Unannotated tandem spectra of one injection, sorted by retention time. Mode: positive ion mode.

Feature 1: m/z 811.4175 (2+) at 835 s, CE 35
{666.0596, 18.2};
{666.8629, 5.3};
{679.7714, 36.8};
{680.4786, 35.4};
{722.3552, 7.5};
{723.0118, 12.6};
{727.7515, 6.2};
{736.5765, 100.0};
{737.4340, 15.9};
{788.0623, 13.3};
{793.5735, 7.7};
{1065.4419, 7.3};
{1066.3955, 6.7};
{1164.4711, 17.8};
{1165.4990, 14.9};
{1166.4233, 3.7};
{1221.5046, 10.3};
{1222.5188, 6.7}

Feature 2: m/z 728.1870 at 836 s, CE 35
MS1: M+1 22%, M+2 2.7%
{389.1658, 100.0};
{390.1179, 20.2};
{551.1179, 14.8};
{552.1507, 4.1}

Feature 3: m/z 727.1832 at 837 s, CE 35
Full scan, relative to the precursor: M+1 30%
{389.1187, 100.0};
{551.1274, 15.0}

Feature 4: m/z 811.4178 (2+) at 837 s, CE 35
{665.7358, 12.9};
{666.4467, 25.2};
{680.0595, 93.6};
{680.9025, 20.8};
{722.5478, 22.8};
{723.3955, 7.2};
{727.9103, 7.1};
{736.2433, 64.6};
{736.9246, 100.0};
{788.1445, 20.0};
{793.9556, 6.5};
{1065.4043, 11.4};
{1066.4818, 8.5};
{1164.5084, 26.8};
{1165.5347, 20.0};
{1166.4851, 7.7};
{1221.5005, 11.8};
{1222.5333, 12.0}

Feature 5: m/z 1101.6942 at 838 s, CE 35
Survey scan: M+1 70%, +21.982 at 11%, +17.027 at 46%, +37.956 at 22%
{339.2489, 5.4};
{391.1138, 3.2};
{485.2943, 13.9};
{486.2101, 8.6};
{504.2338, 7.1};
{514.2319, 4.4};
{536.2881, 4.2};
{598.3835, 3.3};
{607.2170, 8.4};
{632.3644, 3.5};
{647.3176, 26.8};
{665.2294, 100.0};
{891.3508, 4.1};
{892.3077, 4.0};
{970.4745, 3.5};
{1043.2908, 19.9};
{1083.4205, 16.6}

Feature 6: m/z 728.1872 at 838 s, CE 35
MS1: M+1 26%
{389.1320, 100.0};
{390.1188, 20.6};
{551.1219, 15.4};
{552.1919, 4.7}

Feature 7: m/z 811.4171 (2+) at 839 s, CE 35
{665.7554, 12.1};
{666.5595, 21.4};
{680.1103, 83.1};
{680.9550, 19.8};
{722.3873, 11.0};
{723.1158, 19.2};
{736.2875, 45.2};
{736.9710, 100.0};
{788.1082, 18.8};
{788.9337, 7.0};
{793.5157, 12.2};
{1065.3857, 8.2};
{1066.3909, 7.9};
{1164.4104, 18.4};
{1165.4133, 21.3};
{1166.5239, 7.4};
{1221.4767, 11.0};
{1222.4768, 9.8}

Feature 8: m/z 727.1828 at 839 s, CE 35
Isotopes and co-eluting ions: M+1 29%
{389.1241, 100.0};
{551.0932, 15.1}

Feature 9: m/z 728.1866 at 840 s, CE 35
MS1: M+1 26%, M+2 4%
{389.0788, 100.0};
{390.1740, 22.0};
{551.1118, 16.5};
{552.1436, 4.5}

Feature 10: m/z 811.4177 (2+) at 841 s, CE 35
{665.8599, 12.5};
{666.5445, 18.3};
{680.1303, 85.6};
{681.0372, 23.0};
{722.6561, 19.9};
{727.8489, 11.2};
{736.4169, 56.9};
{737.0674, 100.0};
{788.2278, 21.9};
{788.9247, 6.6};
{793.1177, 9.3};
{794.0173, 7.6};
{1065.3713, 9.1};
{1066.4659, 9.8};
{1164.5972, 22.3};
{1165.4894, 18.4};
{1221.4695, 9.5};
{1222.5005, 13.5}

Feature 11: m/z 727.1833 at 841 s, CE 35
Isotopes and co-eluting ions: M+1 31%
{389.0941, 100.0};
{551.0906, 15.6}

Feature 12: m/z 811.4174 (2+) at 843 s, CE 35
{666.1713, 29.2};
{666.9622, 9.4};
{680.1165, 84.6};
{680.9606, 17.4};
{722.2936, 9.3};
{723.0107, 19.8};
{727.9005, 10.3};
{736.6220, 100.0};
{737.4517, 30.3};
{788.1708, 14.1};
{793.8048, 8.2};
{1065.3215, 8.5};
{1066.4961, 12.4};
{1164.4895, 15.9};
{1165.4636, 20.4};
{1166.4590, 10.1};
{1221.5275, 8.6};
{1222.5393, 15.5}

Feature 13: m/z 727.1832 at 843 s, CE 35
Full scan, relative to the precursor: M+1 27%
{389.0923, 100.0};
{551.1744, 15.6}

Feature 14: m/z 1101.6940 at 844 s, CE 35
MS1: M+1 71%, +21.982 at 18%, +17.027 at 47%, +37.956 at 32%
{339.1478, 6.5};
{357.2036, 3.7};
{391.1871, 4.3};
{485.2616, 15.6};
{486.2892, 6.2};
{504.2805, 4.7};
{514.3332, 3.7};
{536.4472, 3.7};
{607.1895, 8.7};
{632.1810, 4.1};
{647.3092, 21.3};
{665.2253, 100.0};
{745.2220, 3.6};
{891.5778, 4.3};
{892.4181, 6.3};
{970.3303, 4.5};
{1043.4266, 20.5};
{1083.5916, 22.3}

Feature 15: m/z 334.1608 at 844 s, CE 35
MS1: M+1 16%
{189.0681, 13.5};
{217.0149, 100.0};
{297.9983, 8.5};
{316.0705, 90.6}

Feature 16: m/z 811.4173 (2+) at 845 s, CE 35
{666.0848, 24.5};
{666.9009, 7.1};
{680.1252, 76.6};
{680.9734, 15.2};
{722.6448, 19.9};
{727.6616, 6.3};
{736.6014, 100.0};
{737.4224, 29.8};
{788.1318, 16.2};
{788.8633, 5.0};
{793.2108, 6.6};
{1065.3667, 8.1};
{1066.2953, 6.7};
{1164.4562, 19.8};
{1165.4646, 21.2};
{1166.4753, 5.7};
{1221.5193, 9.0};
{1222.5936, 9.8}

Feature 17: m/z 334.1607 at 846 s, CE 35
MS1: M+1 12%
{189.0739, 13.2};
{217.0355, 100.0};
{298.0839, 9.8};
{316.0410, 98.5}

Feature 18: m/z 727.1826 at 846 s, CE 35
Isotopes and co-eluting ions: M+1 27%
{389.1322, 100.0};
{551.2100, 16.6}

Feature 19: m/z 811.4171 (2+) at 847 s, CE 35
{666.2075, 35.3};
{667.0026, 6.9};
{680.1223, 88.5};
{680.9739, 20.8};
{722.7147, 21.6};
{736.2645, 47.5};
{736.9601, 100.0};
{788.1554, 21.0};
{793.0008, 9.3};
{794.0161, 9.4};
{994.4410, 6.5};
{1065.3430, 11.3};
{1066.4041, 10.7};
{1164.4995, 23.9};
{1165.5192, 23.6};
{1166.5198, 8.2};
{1221.5402, 11.8};
{1222.5128, 15.0}

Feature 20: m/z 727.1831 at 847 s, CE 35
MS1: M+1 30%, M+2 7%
{389.0945, 100.0};
{551.0720, 16.0}

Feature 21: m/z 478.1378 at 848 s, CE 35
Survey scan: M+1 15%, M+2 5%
{153.1733, 13.8};
{177.1604, 25.9};
{178.9702, 3.4};
{195.1792, 100.0};
{284.1580, 34.4};
{315.8416, 91.8};
{339.1091, 4.9};
{356.8420, 8.0};
{460.1515, 6.3}

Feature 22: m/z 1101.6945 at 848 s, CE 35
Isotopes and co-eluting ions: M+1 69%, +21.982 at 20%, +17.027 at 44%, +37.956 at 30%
{339.1727, 5.5};
{372.2366, 3.6};
{485.2374, 20.2};
{486.2709, 9.0};
{504.2407, 4.0};
{514.2659, 3.6};
{607.2756, 11.6};
{632.3355, 5.1};
{647.3098, 29.2};
{665.2164, 100.0};
{834.1553, 3.5};
{891.2964, 3.9};
{892.3274, 7.7};
{970.3094, 3.5};
{988.1981, 6.1};
{1043.3617, 20.2};
{1083.6033, 17.5}

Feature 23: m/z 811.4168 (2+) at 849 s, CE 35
{665.7558, 10.9};
{666.5016, 28.1};
{680.0881, 86.9};
{680.8863, 19.5};
{722.6559, 27.0};
{727.6893, 6.9};
{736.2426, 51.1};
{736.9768, 100.0};
{788.2242, 23.0};
{793.1204, 8.8};
{994.4133, 6.1};
{1065.3567, 9.4};
{1066.3306, 9.5};
{1164.4028, 20.9};
{1165.4126, 24.4};
{1166.4504, 6.7};
{1221.5232, 13.1};
{1222.5381, 10.6}

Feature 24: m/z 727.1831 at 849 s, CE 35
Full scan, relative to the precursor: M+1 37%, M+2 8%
{389.1100, 100.0};
{551.1205, 14.9}

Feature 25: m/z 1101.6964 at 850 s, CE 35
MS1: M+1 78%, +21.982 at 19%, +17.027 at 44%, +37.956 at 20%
{339.2760, 5.5};
{391.3175, 5.3};
{485.2068, 17.5};
{486.1910, 6.8};
{504.3201, 7.9};
{536.1563, 4.3};
{598.4578, 3.2};
{607.4190, 12.1};
{632.2311, 3.2};
{647.3155, 26.5};
{665.2025, 100.0};
{834.2433, 3.9};
{891.3860, 4.6};
{892.3666, 10.6};
{970.4008, 4.8};
{988.5082, 3.5};
{1043.4651, 17.9};
{1083.5212, 21.7}

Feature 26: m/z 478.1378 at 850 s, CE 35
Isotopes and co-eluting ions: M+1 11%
{153.1072, 13.1};
{177.0336, 26.8};
{179.1524, 3.2};
{195.1433, 100.0};
{284.1423, 32.3};
{315.8302, 81.7};
{325.1279, 4.3};
{325.9467, 7.3};
{339.0353, 12.1};
{356.7766, 7.1};
{442.1474, 3.3};
{455.8555, 3.5};
{459.1535, 5.7};
{460.0742, 8.2};
{467.2617, 3.4}

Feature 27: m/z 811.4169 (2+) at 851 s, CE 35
{666.1137, 27.0};
{679.7745, 35.9};
{680.5091, 48.7};
{722.6332, 20.2};
{723.5203, 5.3};
{727.6801, 5.8};
{736.5852, 100.0};
{737.4537, 17.4};
{787.8102, 7.7};
{788.5517, 13.5};
{793.0657, 6.7};
{994.4700, 5.3};
{1065.3024, 10.6};
{1066.3555, 7.0};
{1164.4313, 20.2};
{1165.4377, 17.8};
{1221.4810, 9.8};
{1222.4644, 10.5}

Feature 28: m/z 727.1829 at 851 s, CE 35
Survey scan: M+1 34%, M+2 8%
{389.1639, 100.0};
{551.0761, 14.5}

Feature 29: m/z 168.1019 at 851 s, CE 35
{151.1104, 100.0}

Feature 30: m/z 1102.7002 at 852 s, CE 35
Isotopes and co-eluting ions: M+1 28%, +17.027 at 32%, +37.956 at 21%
{339.3071, 11.6};
{485.5268, 9.8};
{486.2906, 14.6};
{487.1671, 4.9};
{536.1485, 5.7};
{607.2607, 9.9};
{608.2870, 9.1};
{647.2941, 21.4};
{648.3370, 30.3};
{665.2308, 67.4};
{666.1911, 100.0};
{834.4438, 5.6};
{892.3735, 6.0};
{893.4303, 6.5};
{989.5662, 5.5};
{1043.5356, 4.7};
{1044.4384, 27.3};
{1084.5992, 39.9}

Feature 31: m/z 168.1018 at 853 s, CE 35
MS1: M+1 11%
{151.0929, 100.0}

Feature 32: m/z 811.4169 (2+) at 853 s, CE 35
{666.0774, 30.0};
{667.0037, 5.5};
{679.7518, 31.2};
{680.5117, 50.7};
{722.6271, 18.2};
{727.6126, 6.8};
{736.6219, 100.0};
{737.4549, 18.1};
{787.7874, 6.8};
{788.5257, 12.8};
{793.5295, 9.4};
{1065.4481, 7.7};
{1066.4583, 6.9};
{1164.4689, 16.6};
{1165.4526, 20.9};
{1166.4722, 4.6};
{1221.4531, 10.4};
{1222.4919, 8.8}

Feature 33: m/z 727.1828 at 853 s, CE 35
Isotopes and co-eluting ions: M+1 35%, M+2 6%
{389.1301, 100.0};
{551.1514, 13.5}

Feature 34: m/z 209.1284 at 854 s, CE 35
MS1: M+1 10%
{121.0754, 5.8};
{135.1048, 13.2};
{163.1777, 100.0};
{164.1347, 29.6};
{167.0876, 45.2};
{168.0108, 17.6};
{173.1744, 9.8};
{177.1244, 12.2};
{179.2008, 10.0};
{180.0632, 33.8};
{181.2196, 25.7};
{184.8106, 10.5};
{185.8963, 5.4};
{189.1772, 27.5};
{191.1875, 70.8};
{192.2133, 22.8};
{193.1032, 41.5};
{200.1526, 43.9}

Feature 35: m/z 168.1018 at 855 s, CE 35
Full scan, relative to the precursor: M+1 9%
{151.1170, 100.0}

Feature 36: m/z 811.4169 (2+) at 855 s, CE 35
{665.7728, 11.0};
{666.3884, 9.9};
{680.0192, 66.8};
{680.9495, 13.0};
{722.6119, 17.4};
{736.5895, 100.0};
{737.4871, 9.9};
{788.0480, 17.9};
{793.1561, 5.0};
{793.8812, 5.1};
{994.2869, 4.1};
{1065.3784, 8.2};
{1066.4531, 6.5};
{1164.4965, 19.1};
{1165.5228, 15.0};
{1166.4602, 4.6};
{1221.5104, 11.5};
{1222.4629, 7.2}

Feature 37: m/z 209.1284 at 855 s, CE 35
{105.9502, 8.7};
{135.1297, 9.3};
{147.0162, 14.5};
{151.0073, 15.6};
{152.0766, 12.4};
{153.1747, 18.3};
{164.1339, 13.8};
{167.2024, 56.9};
{173.1653, 12.4};
{176.9212, 18.7};
{179.1226, 39.8};
{180.0960, 31.9};
{181.1496, 20.4};
{189.1187, 28.2};
{191.1767, 93.7};
{193.0429, 97.9};
{193.8553, 12.5};
{200.2366, 100.0}

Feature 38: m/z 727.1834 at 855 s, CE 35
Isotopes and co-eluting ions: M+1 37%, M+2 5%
{389.1058, 100.0};
{551.1827, 15.6}

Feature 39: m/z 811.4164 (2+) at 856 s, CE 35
{666.0431, 21.9};
{680.0375, 67.4};
{680.9358, 8.8};
{722.6141, 16.3};
{727.6552, 7.0};
{736.5574, 100.0};
{737.4254, 14.0};
{788.0317, 16.8};
{793.1255, 9.0};
{793.9703, 4.7};
{994.3670, 4.8};
{1065.3933, 8.9};
{1066.4630, 6.4};
{1164.5228, 19.0};
{1165.5171, 14.4};
{1166.4803, 4.1};
{1221.4863, 10.0};
{1222.4685, 8.2}

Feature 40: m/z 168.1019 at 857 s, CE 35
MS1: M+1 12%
{151.0955, 100.0}

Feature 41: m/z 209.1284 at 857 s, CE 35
{135.0819, 4.8};
{151.9771, 3.4};
{163.0524, 17.2};
{164.0998, 8.1};
{167.1804, 8.3};
{168.1544, 3.9};
{171.2239, 7.0};
{177.1312, 18.2};
{178.9867, 6.4};
{180.1100, 9.2};
{181.1888, 8.9};
{185.7990, 8.8};
{189.0808, 17.5};
{191.1858, 39.1};
{192.0929, 10.6};
{193.0529, 15.9};
{200.1591, 100.0}

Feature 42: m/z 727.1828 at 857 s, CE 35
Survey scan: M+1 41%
{389.0925, 100.0};
{551.1076, 13.5}

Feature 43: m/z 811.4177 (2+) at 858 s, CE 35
{666.0840, 25.4};
{666.9031, 4.5};
{680.0263, 66.9};
{680.9086, 12.8};
{722.6561, 19.1};
{736.5441, 100.0};
{737.4413, 15.8};
{788.1360, 15.8};
{793.0272, 7.8};
{793.9805, 4.2};
{994.3540, 4.9};
{1065.3469, 8.6};
{1066.3683, 5.7};
{1164.4855, 18.3};
{1165.4910, 14.2};
{1166.5709, 4.0};
{1221.5574, 9.7};
{1222.5300, 8.0}

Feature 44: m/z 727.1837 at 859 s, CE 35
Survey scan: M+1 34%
{389.1292, 100.0};
{551.1650, 15.7}

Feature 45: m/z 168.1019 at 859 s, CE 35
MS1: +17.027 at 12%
{151.0698, 100.0}

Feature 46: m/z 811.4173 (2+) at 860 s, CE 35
{666.1179, 25.4};
{679.7694, 33.5};
{680.4540, 49.7};
{722.6520, 16.6};
{727.6739, 7.5};
{736.6027, 100.0};
{737.4916, 24.1};
{788.1248, 12.7};
{788.9081, 5.3};
{793.6401, 10.4};
{994.5388, 4.7};
{1065.3145, 8.6};
{1066.4575, 7.3};
{1164.4938, 21.0};
{1165.4764, 17.0};
{1166.4636, 6.1};
{1221.4451, 8.2};
{1222.4806, 12.5}

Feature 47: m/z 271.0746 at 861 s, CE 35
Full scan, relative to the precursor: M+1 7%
{150.1415, 16.0};
{152.1018, 42.7};
{175.1603, 5.2};
{176.1738, 9.6};
{184.1311, 3.8};
{209.0884, 4.0};
{219.1455, 14.9};
{227.1047, 100.0};
{237.1609, 38.7}

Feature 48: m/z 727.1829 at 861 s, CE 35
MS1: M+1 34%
{389.1052, 100.0};
{551.1594, 12.1}

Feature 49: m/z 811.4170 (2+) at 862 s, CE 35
{666.0695, 24.8};
{666.8634, 7.2};
{679.8072, 41.5};
{680.4880, 50.6};
{722.2525, 8.0};
{722.8530, 11.0};
{736.5699, 100.0};
{737.4172, 21.4};
{787.7964, 8.9};
{788.4992, 12.3};
{793.1475, 8.1};
{794.0204, 6.5};
{1065.4131, 10.4};
{1066.4532, 7.8};
{1164.4480, 18.3};
{1165.3934, 17.5};
{1221.4760, 10.8};
{1222.4950, 8.3}

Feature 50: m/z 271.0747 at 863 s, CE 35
{150.1085, 16.1};
{152.1251, 41.9};
{175.1720, 5.1};
{176.1822, 8.5};
{184.1715, 3.5};
{209.1907, 3.8};
{219.1584, 14.0};
{225.0967, 3.5};
{227.1089, 100.0};
{237.0451, 38.2}

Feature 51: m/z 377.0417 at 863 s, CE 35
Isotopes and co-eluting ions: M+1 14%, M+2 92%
{308.0144, 89.3};
{308.9892, 100.0}

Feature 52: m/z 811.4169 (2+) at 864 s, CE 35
{666.0493, 38.7};
{679.7822, 61.5};
{680.4922, 60.9};
{722.5926, 25.7};
{728.2109, 6.2};
{736.3043, 80.0};
{736.9949, 100.0};
{788.0059, 24.8};
{788.9924, 6.6};
{793.2068, 11.0};
{994.4365, 7.0};
{1065.4370, 14.4};
{1066.4653, 8.2};
{1164.4183, 31.9};
{1165.4739, 25.5};
{1166.4656, 8.8};
{1221.4856, 15.1};
{1222.5513, 14.9}

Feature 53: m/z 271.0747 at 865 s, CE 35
{150.1276, 17.1};
{152.0929, 44.0};
{175.0910, 4.3};
{176.1840, 7.1};
{184.1412, 5.3};
{209.1275, 4.0};
{219.1227, 14.6};
{225.1880, 4.0};
{227.1308, 100.0};
{237.1384, 40.1};
{253.1055, 8.2}

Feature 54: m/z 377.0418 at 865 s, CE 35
{307.9905, 67.8};
{309.0848, 100.0}

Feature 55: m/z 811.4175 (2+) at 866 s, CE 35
{665.8107, 12.6};
{666.4695, 14.3};
{679.7484, 29.7};
{680.4543, 45.4};
{722.5777, 17.1};
{728.1016, 5.6};
{736.5396, 100.0};
{737.4580, 14.2};
{787.6631, 7.1};
{788.4829, 11.2};
{793.0033, 6.5};
{793.8914, 5.2};
{1065.3859, 9.2};
{1066.4182, 5.9};
{1164.3772, 18.8};
{1165.4952, 12.0};
{1221.4424, 10.1};
{1222.4459, 8.2}

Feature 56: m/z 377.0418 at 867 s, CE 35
{307.9821, 76.5};
{308.9606, 100.0}

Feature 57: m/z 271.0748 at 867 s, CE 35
{150.1019, 16.2};
{152.0933, 44.0};
{175.1071, 4.7};
{176.1866, 11.3};
{184.1085, 4.8};
{209.1020, 4.4};
{219.1846, 17.1};
{225.1015, 4.1};
{227.0998, 100.0};
{237.0723, 39.4};
{253.1660, 25.8}

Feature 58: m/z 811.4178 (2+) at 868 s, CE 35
{666.0846, 24.1};
{667.0963, 3.5};
{680.0585, 66.2};
{680.9329, 10.7};
{722.4559, 7.3};
{723.1013, 12.9};
{727.5521, 4.5};
{736.6193, 100.0};
{737.3970, 12.4};
{788.1365, 14.2};
{793.6308, 8.0};
{994.3846, 3.5};
{1065.4048, 5.3};
{1066.4836, 5.6};
{1164.4636, 18.9};
{1165.5278, 16.3};
{1221.5294, 9.1};
{1222.5698, 8.5}

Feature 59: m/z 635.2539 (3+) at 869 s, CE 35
{533.1909, 11.3};
{555.9333, 9.7};
{574.9990, 11.6};
{601.4205, 10.2};
{607.0788, 17.3};
{610.3660, 15.0};
{614.3387, 19.2};
{616.4933, 27.2};
{617.5812, 43.6};
{620.0853, 44.0};
{623.3585, 100.0};
{624.0206, 39.1};
{846.5040, 11.6};
{855.5410, 14.6};
{856.5156, 8.4};
{875.0784, 30.1};
{884.0654, 57.6};
{884.9358, 12.0}

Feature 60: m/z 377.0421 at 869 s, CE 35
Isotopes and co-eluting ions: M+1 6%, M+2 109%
{307.9746, 63.9};
{309.0496, 100.0}

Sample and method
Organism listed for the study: Spinacia oleracea
MS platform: LTQ-FT (Thermo Fisher Scientific)
Run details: cultivar: Wasesaradaakari; tissue: leaf; treatment: no film; organism: Spinacia oleracea
Accession: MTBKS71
